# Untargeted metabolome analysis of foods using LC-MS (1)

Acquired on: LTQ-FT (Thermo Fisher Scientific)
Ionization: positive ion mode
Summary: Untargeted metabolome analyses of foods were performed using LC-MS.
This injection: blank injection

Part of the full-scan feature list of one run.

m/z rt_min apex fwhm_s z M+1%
552.430 32.60 2.8e3 12 - -
789.185 32.64 3.6e3 14 - -
613.783 32.67 4.6e3 14 - -
690.503 32.70 4.8e3 12 - -
789.141 32.70 3.4e3 14 - -
392.287 32.70 3.4e3 20 - -
613.802 32.90 5.4e3 14 - -
690.523 32.90 5.3e3 29 - -
552.423 32.90 3.5e3 16 - -
424.944 32.90 3.0e3 12 - -
394.592 32.90 2.9e3 14 - -
789.192 32.97 3.4e3 14 - -
325.210 32.97 2.9e3 25 - -
613.824 33.00 3.2e3 8 - -
613.817 33.03 5.8e3 14 - -
690.542 33.03 5.5e3 10 - -
552.437 33.03 3.8e3 10 - -
789.165 33.12 3.8e3 27 - -
552.416 33.12 2.8e3 17 - -
690.529 33.19 5.4e3 18 - -
613.806 33.19 5.1e3 8 - -
789.176 33.19 4.1e3 23 - -
424.946 33.19 2.8e3 16 - -
394.596 33.19 2.7e3 23 - -
789.143 33.26 3.8e3 14 - -
690.503 33.29 5.3e3 14 - -
613.783 33.29 4.7e3 10 - -
394.580 33.29 2.6e3 16 - -
690.497 33.32 3.5e3 20 - -
552.404 33.32 2.7e3 47 - -
249.206 33.32 2.7e3 96 - -
424.939 33.42 2.7e3 28 - -
613.780 33.49 3.7e3 47 - -
552.412 33.52 3.2e3 14 - -
690.526 33.62 4.4e3 8 - -
690.484 33.91 4.5e3 14 - -
613.768 33.91 4.4e3 23 - -
552.392 33.91 3.0e3 8 - -
613.807 34.01 4.8e3 12 - -
552.425 34.01 3.3e3 12 - -
